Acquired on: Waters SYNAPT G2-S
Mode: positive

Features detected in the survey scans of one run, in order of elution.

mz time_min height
557.412 9.71 7.6e3
549.406 9.71 2.6e3
423.324 9.71 1.4e3
439.296 9.71 1.1e3
705.505 9.71 1.0e3
469.329 9.71 7.3e2
383.330 9.71 6.4e2
399.325 9.71 5.7e2
217.105 9.71 5.3e2
957.762 9.71 5.3e2
701.534 9.71 4.4e2
335.125 9.71 4.3e2
493.350 9.72 1.3e3
816.597 9.72 5.2e2
491.373 9.74 6.2e3
483.362 9.74 3.0e3
964.713 9.74 2.7e3
815.576 9.74 4.2e2
510.893 9.76 1.2e3
820.640 9.76 9.0e2
639.486 9.76 3.9e2
785.572 9.76 3.6e2
877.662 9.78 3.1e3
688.486 9.78 1.9e3
425.410 9.78 1.5e3
519.406 9.78 1.4e3
732.509 9.78 1.2e3
539.373 9.78 6.4e2
816.606 9.78 6.4e2
1020.775 9.78 6.3e2
772.581 9.78 5.9e2
790.580 9.78 4.9e2
710.501 9.78 3.8e2
368.425 9.79 6.6e3
832.634 9.79 6.4e3
728.551 9.79 1.1e3
684.523 9.79 7.4e2
522.378 9.79 4.1e2
535.359 9.79 4.0e2
732.547 9.79 3.9e2
788.608 9.81 5.8e3
794.603 9.81 9.2e2
776.631 9.81 5.8e2
693.526 9.81 5.4e2
770.570 9.81 4.9e2
838.633 9.81 4.3e2
748.556 9.81 3.7e2
744.582 9.83 5.2e3
640.501 9.83 9.4e2
593.345 9.83 8.4e2
495.309 9.83 8.0e2
557.404 9.83 7.4e2
577.368 9.83 6.5e2
284.296 9.83 4.0e2
700.557 9.84 5.4e3
579.442 9.84 5.2e2
723.542 9.84 3.7e2
656.530 9.86 4.8e3
827.626 9.86 4.5e2
720.515 9.86 4.3e2
753.529 9.86 3.8e2
612.503 9.88 4.8e3
689.480 9.88 5.5e2
720.527 9.88 4.7e2
677.473 9.88 4.2e2
668.619 9.88 3.7e2
568.477 9.90 3.7e3
523.340 9.90 7.8e2
551.334 9.90 7.2e2
407.336 9.90 4.8e2
733.504 9.90 3.8e2
524.451 9.91 4.0e3
507.364 9.91 6.7e2
463.399 9.93 1.6e3
375.347 9.93 1.2e3
731.523 9.93 4.5e2
149.023 9.95 2.3e3
391.283 9.95 9.9e2
790.588 9.95 5.0e2
479.333 9.95 4.5e2
694.538 9.95 4.1e2
759.549 9.95 3.9e2
548.425 9.98 2.7e3
784.582 9.98 1.5e3
1078.820 9.98 8.1e2
377.325 9.98 5.0e2
776.543 9.98 4.8e2
600.469 9.98 4.5e2
539.911 9.99 1.1e3
133.086 9.99 6.5e2
739.570 9.99 3.8e2
495.353 10.01 6.9e2
701.527 10.01 6.4e2
199.180 10.01 5.2e2
607.360 10.01 4.9e2
820.562 10.01 4.3e2
516.426 10.03 1.1e3
544.455 10.03 9.5e2
839.288 10.03 9.1e2
663.448 10.03 7.2e2
550.416 10.03 6.3e2
936.818 10.03 6.3e2
488.398 10.03 5.5e2
815.586 10.03 5.3e2
593.417 10.03 5.0e2
189.113 10.03 5.0e2
831.548 10.03 4.9e2
484.254 10.03 4.8e2
818.361 10.03 4.7e2
468.389 10.03 4.5e2
823.314 10.03 4.4e2
747.559 10.03 4.4e2
583.400 10.03 4.3e2
820.617 10.03 4.3e2
420.344 10.03 4.0e2
729.561 10.03 4.0e2
811.592 10.03 3.7e2
578.660 10.05 9.4e2
654.516 10.05 9.4e2
439.425 10.05 8.0e2
522.385 10.05 6.5e2
758.570 10.05 6.2e2
577.431 10.05 5.4e2
675.515 10.05 5.1e2
733.540 10.05 4.9e2
787.587 10.05 4.5e2
830.548 10.05 4.5e2
351.141 10.05 4.5e2
752.559 10.05 4.0e2
427.283 10.06 5.7e2
388.393 10.06 4.4e2
941.777 10.06 4.1e2
439.196 10.08 5.1e2
351.016 10.08 4.5e2
626.660 10.08 4.0e2
311.294 10.10 1.2e3
818.607 10.10 7.3e2
414.430 10.10 6.9e2
601.442 10.10 5.5e2
870.652 10.10 5.0e2
622.368 10.10 4.2e2
443.254 10.10 3.8e2
399.250 10.10 3.7e2
621.372 10.11 1.1e3
605.399 10.11 9.1e2
539.358 10.11 5.4e2
952.725 10.11 3.7e2
733.512 10.13 4.4e2
662.591 10.15 3.8e2
430.390 10.17 5.9e2
121.040 10.17 4.4e2
338.341 10.18 4.0e3
473.398 10.18 2.3e3
511.356 10.18 2.1e3
697.653 10.18 8.5e2
240.233 10.18 7.2e2
271.060 10.18 4.9e2
495.385 10.18 3.7e2
577.446 10.20 3.1e3
539.378 10.20 7.3e2
813.575 10.20 5.1e2
291.141 10.20 4.0e2
814.578 10.22 1.1e3
794.601 10.22 8.7e2
568.933 10.22 7.5e2
517.334 10.22 6.1e2
768.590 10.22 5.6e2
696.649 10.25 1.7e3
719.521 10.25 1.3e3
759.222 10.25 1.2e3
717.560 10.25 6.1e2
411.343 10.25 5.8e2
544.460 10.25 5.7e2
255.065 10.25 5.3e2
337.105 10.25 4.9e2
313.185 10.25 4.9e2
733.552 10.25 4.5e2
159.059 10.25 4.3e2
747.579 10.25 4.3e2
688.197 10.25 3.7e2
649.479 10.25 3.6e2
747.535 10.26 3.3e3
703.546 10.26 8.2e2
701.438 10.26 6.8e2
385.272 10.26 6.5e2
782.594 10.26 6.2e2
393.299 10.26 6.1e2
733.530 10.26 5.0e2
700.569 10.26 4.8e2
215.126 10.26 4.2e2
686.468 10.26 4.2e2
725.520 10.28 4.5e3
684.202 10.28 3.2e3
594.457 10.28 5.6e2
705.511 10.28 4.5e2
781.573 10.28 4.5e2
540.446 10.28 3.9e2
703.506 10.30 6.8e3
685.203 10.30 2.3e3
758.220 10.30 1.5e3
760.219 10.30 8.4e2
958.755 10.30 5.4e2
698.592 10.30 5.4e2
350.251 10.30 4.4e2
733.510 10.30 4.4e2
738.578 10.30 4.4e2
681.493 10.31 8.6e3
686.202 10.31 1.7e3
556.405 10.31 1.2e3
445.264 10.31 1.0e3
720.525 10.31 7.3e2
414.980 10.31 4.7e2
661.493 10.31 4.1e2
826.626 10.33 6.7e2
173.079 10.33 5.4e2
606.473 10.33 4.3e2
217.105 10.33 4.0e2
742.619 10.33 4.0e2
795.612 10.33 3.8e2
420.345 10.35 1.8e3
436.318 10.35 1.3e3
421.348 10.35 7.8e2
815.585 10.35 5.1e2
148.087 10.35 4.3e2
418.264 10.35 4.1e2
831.572 10.35 4.0e2
859.606 10.37 2.2e3
507.366 10.37 8.2e2
419.315 10.37 7.6e2
523.340 10.37 5.9e2
443.305 10.37 5.7e2
964.773 10.37 5.4e2
701.529 10.37 4.3e2
275.165 10.37 4.2e2
584.929 10.38 1.7e3
367.022 10.38 7.4e2
875.576 10.38 4.4e2
187.145 10.38 4.2e2
273.167 10.40 5.2e2
424.997 10.40 4.5e2
818.615 10.40 4.4e2
689.526 10.40 4.0e2
605.388 10.40 3.8e2
562.915 10.42 2.7e3
964.764 10.42 5.4e2
746.548 10.42 4.9e2
421.044 10.42 4.1e2
325.055 10.42 3.9e2
540.901 10.43 3.9e3
876.601 10.43 1.2e3
814.588 10.43 6.5e2
440.970 10.43 6.2e2
649.413 10.43 5.5e2
717.507 10.43 5.4e2
598.455 10.43 3.8e2
518.889 10.45 4.6e3
606.467 10.45 3.6e3
1037.773 10.45 7.6e2
745.536 10.45 6.3e2
703.495 10.45 5.0e2
123.045 10.45 4.2e2
570.457 10.45 4.2e2
468.960 10.45 4.2e2
658.507 10.45 3.9e2
505.389 10.47 6.6e3
496.876 10.47 4.7e3
1002.729 10.47 1.5e3
361.014 10.47 4.2e2
952.728 10.47 3.8e2
323.058 10.49 4.3e3
949.720 10.49 1.9e3
420.041 10.49 1.3e3
1046.761 10.49 5.4e2
504.439 10.49 5.0e2
597.952 10.49 4.2e2
520.416 10.49 4.0e2
382.996 10.51 9.8e2
645.459 10.51 7.5e2
345.040 10.51 7.0e2
462.953 10.51 6.5e2
621.360 10.51 5.3e2
717.563 10.51 5.1e2
313.184 10.51 4.4e2
335.125 10.51 3.8e2
712.612 10.51 3.7e2
904.692 10.53 5.2e3
958.703 10.53 3.1e3
666.639 10.53 6.2e2
638.483 10.53 6.0e2
1003.741 10.53 5.3e2
446.979 10.53 4.8e2
727.546 10.53 3.7e2
860.666 10.55 6.4e3
733.539 10.55 7.3e2
493.353 10.55 5.4e2
533.304 10.55 4.9e2
816.640 10.57 6.3e3
914.677 10.57 5.5e3
447.404 10.57 1.6e3
304.300 10.57 1.0e3
489.283 10.57 7.3e2
729.560 10.57 4.3e2
724.610 10.57 3.7e2
340.085 10.58 7.2e2
935.604 10.58 6.7e2
484.935 10.58 6.3e2
733.550 10.58 5.2e2
772.612 10.60 4.4e3
729.592 10.62 1.9e3
860.609 10.62 1.7e3
453.440 10.62 4.6e2
172.095 10.62 4.3e2
794.612 10.62 3.8e2
435.366 10.62 3.8e2
870.650 10.63 8.0e3
684.562 10.63 3.6e3
728.594 10.63 1.7e3
565.564 10.63 6.0e2
603.523 10.63 5.2e2
814.601 10.63 4.7e2
566.570 10.63 3.9e2
847.554 10.65 1.4e3
587.547 10.65 8.0e2
683.516 10.65 4.7e2
795.599 10.65 4.1e2
809.600 10.65 3.9e2
640.535 10.67 2.5e3
759.228 10.67 3.7e2
833.241 10.67 3.7e2
610.184 10.69 6.1e3
891.582 10.69 9.9e2
500.908 10.69 7.1e2
514.533 10.69 6.5e2
258.279 10.69 5.8e2
714.587 10.69 5.4e2
488.395 10.70 8.7e3
552.484 10.70 2.8e3
912.662 10.70 4.4e2
649.481 10.70 4.1e2
635.488 10.72 3.5e3
447.404 10.72 1.2e3
831.576 10.72 5.1e2
355.070 10.72 4.9e2
614.177 10.72 4.0e2
733.507 10.72 4.0e2
459.279 10.72 3.8e2
471.287 10.74 1.2e3
455.313 10.74 1.0e3
787.555 10.74 8.4e2
577.333 10.74 6.9e2
151.097 10.74 5.7e2
785.601 10.74 4.2e2
765.572 10.74 3.7e2
759.503 10.75 2.3e3
803.527 10.75 2.0e3
747.563 10.75 7.0e2
600.468 10.75 4.1e2
818.592 10.75 3.9e2
566.389 10.78 7.8e2
732.501 10.78 7.7e2
746.548 10.78 5.2e2
748.551 10.78 4.9e2
834.239 10.78 4.2e2
715.474 10.80 3.2e3
759.498 10.80 2.7e3
695.549 10.80 2.7e3
699.500 10.80 1.5e3
733.539 10.80 6.8e2
839.286 10.80 5.0e2
649.412 10.80 4.8e2
689.534 10.80 4.8e2
777.540 10.80 4.6e2
863.638 10.80 3.9e2
618.566 10.80 3.8e2
484.254 10.80 3.8e2
832.239 10.82 5.3e2
743.527 10.83 1.2e3
550.341 10.83 7.1e2
814.572 10.83 5.2e2
731.577 10.83 4.7e2
838.660 10.83 3.6e2
468.387 10.85 4.1e2
668.618 10.87 4.9e3
700.504 10.87 8.9e2
914.680 10.87 7.5e2
696.553 10.87 7.2e2
677.517 10.87 5.0e2
689.527 10.87 4.6e2
194.117 10.87 3.9e2
694.546 10.89 6.1e3
655.475 10.89 1.8e3
677.437 10.89 1.7e3
671.448 10.89 1.7e3
661.463 10.89 9.9e2
747.552 10.89 8.1e2
701.518 10.89 5.3e2
761.604 10.89 3.7e2
884.666 10.90 1.7e3
650.519 10.90 1.7e3
687.477 10.90 9.1e2
